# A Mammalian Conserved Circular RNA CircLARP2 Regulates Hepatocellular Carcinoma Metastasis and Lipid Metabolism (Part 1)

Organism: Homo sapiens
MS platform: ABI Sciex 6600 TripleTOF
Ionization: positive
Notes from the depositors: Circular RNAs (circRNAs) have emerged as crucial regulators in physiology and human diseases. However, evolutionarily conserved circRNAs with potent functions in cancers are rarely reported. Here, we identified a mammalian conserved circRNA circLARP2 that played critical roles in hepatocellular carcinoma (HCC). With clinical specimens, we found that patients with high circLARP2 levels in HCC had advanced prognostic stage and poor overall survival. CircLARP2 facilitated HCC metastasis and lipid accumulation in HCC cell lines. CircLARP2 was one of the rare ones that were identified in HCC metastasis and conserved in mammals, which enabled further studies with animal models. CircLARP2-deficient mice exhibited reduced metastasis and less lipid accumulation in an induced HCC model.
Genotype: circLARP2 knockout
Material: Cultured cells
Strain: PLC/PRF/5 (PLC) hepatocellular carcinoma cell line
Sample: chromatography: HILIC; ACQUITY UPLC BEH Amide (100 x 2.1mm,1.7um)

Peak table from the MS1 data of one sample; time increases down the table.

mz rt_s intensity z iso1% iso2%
192.030 546 2.1e3 - - -
205.086 547 3.1e3 - - -
447.241 547 3.2e3 - - -
183.507 547 3.8e3 - - -
158.090 547 2.2e3 - - -
111.074 547 2.0e3 - - -
298.095 548 6.6e3 - - -
222.028 548 2.6e3 - - -
242.641 548 2.7e3 - - -
296.115 549 2.3e3 - - -
157.058 549 5.4e3 - - -
656.348 549 2.9e3 1 30 -
118.087 550 2.7e3 - - -
359.186 550 7.1e3 - - -
401.141 550 4.9e3 - - -
250.092 551 1.6e4 - - -
686.280 551 4.8e3 1 41 -
329.148 551 2.1e3 - - -
218.184 551 7.7e3 - - -
147.112 551 4.5e3 1 8 -
437.902 551 4.3e3 - - -
219.189 551 2.1e3 - - -
338.342 551 2.1e3 - - -
116.068 552 2.7e3 - - -
70.065 552 2.1e3 - - -
251.095 552 2.5e3 - - -
742.293 552 2.4e3 1 32 -
249.054 552 2.7e3 - - -
264.047 552 2.4e3 1 19 -
206.054 552 1.8e4 - - -
116.070 552 3.5e3 - - -
205.153 553 4.7e3 - - -
371.654 553 3.0e3 - - -
348.065 553 2.3e3 - - -
447.242 553 2.8e3 - - -
582.206 553 2.3e3 - - -
263.050 554 4.5e3 - - -
303.183 554 3.2e3 - - -
223.075 554 3.1e3 - - -
438.237 554 2.9e3 - - -
166.061 554 2.6e3 - - -
405.008 554 2.3e3 - - -
343.642 554 3.5e3 - - -
189.157 554 3.2e3 - - -
111.091 555 3.3e3 - - -
258.109 555 2.8e3 - - -
123.055 555 2.4e3 - - -
447.248 555 2.5e3 - - -
326.011 555 2.2e3 - - -
147.114 556 3.3e3 - - -
250.095 556 1.1e4 - - -
149.023 556 3.9e3 - - -
427.101 557 3.9e3 - - -
428.040 557 2.3e3 - - -
343.645 557 3.4e3 - - -
389.118 557 3.0e3 - - -
83.060 557 2.3e3 - - -
222.027 558 2.9e3 - - -
298.185 558 4.8e3 - - -
205.085 558 3.5e3 - - -
250.092 558 1.1e4 - - -
264.049 558 2.1e3 - - -
437.902 559 2.5e3 - - -
242.641 559 3.1e3 - - -
249.051 559 3.1e3 - - -
296.114 559 2.1e3 - - -
158.092 560 3.1e3 - - -
264.050 561 2.4e3 - - -
158.163 561 2.3e3 - - -
298.188 561 4.1e3 - - -
158.164 561 3.4e3 - - -
428.036 561 2.5e3 1 13 -
686.275 562 2.5e3 - - -
157.060 562 5.3e3 - - -
223.073 562 2.6e3 - - -
170.091 562 8.5e3 - - -
203.149 562 3.1e3 - - -
189.159 563 2.4e3 - - -
218.183 563 7.3e3 - - -
356.155 563 2.4e3 - - -
124.085 563 3.6e3 - - -
157.078 563 2.5e3 - - -
338.338 564 2.2e3 1 34 -
326.008 564 2.2e3 - - -
232.169 564 6.4e3 1 25 -
72.080 565 8.0e3 - - -
249.052 565 3.4e3 - - -
171.148 565 2.7e3 - - -
389.123 566 2.5e3 - - -
158.092 566 2.8e3 - - -
348.067 566 2.2e3 - - -
111.055 566 3.2e3 - - -
157.079 566 2.5e3 - - -
263.051 567 3.5e3 - - -
116.070 567 2.8e3 - - -
329.143 567 2.2e3 - - -
296.114 567 2.1e3 - - -
188.174 568 1.5e4 - - -
189.158 568 2.1e3 - - -
192.032 568 2.5e3 1 14 -
275.205 568 2.1e3 - - -
389.117 568 2.5e3 - - -
258.108 568 2.9e3 - - -
326.012 568 2.1e3 - - -
489.947 569 2.2e3 - - -
242.640 569 2.6e3 - - -
130.088 570 3.1e3 - - -
242.644 571 2.9e3 - - -
368.138 571 2.7e3 - - -
355.152 572 1.0e4 - - -
298.096 572 5.5e3 - - -
205.153 572 3.0e3 1 16 22
218.185 572 8.9e3 1 12 -
189.161 573 2.3e3 - - -
171.149 573 2.9e3 - - -
223.074 574 2.7e3 - - -
104.106 574 2.5e3 - - -
186.075 574 3.6e3 - - -
258.110 575 2.2e3 - - -
111.091 582 3.6e3 - - -
622.024 582 3.6e3 1 18 -
339.340 591 2.1e3 - - -
339.343 602 3.2e3 - - -
274.273 627 8.7e3 - - -
279.158 642 2.5e3 - - -
217.106 642 2.6e3 - - -
321.313 660 2.1e3 - - -
321.313 681 2.3e3 - - -
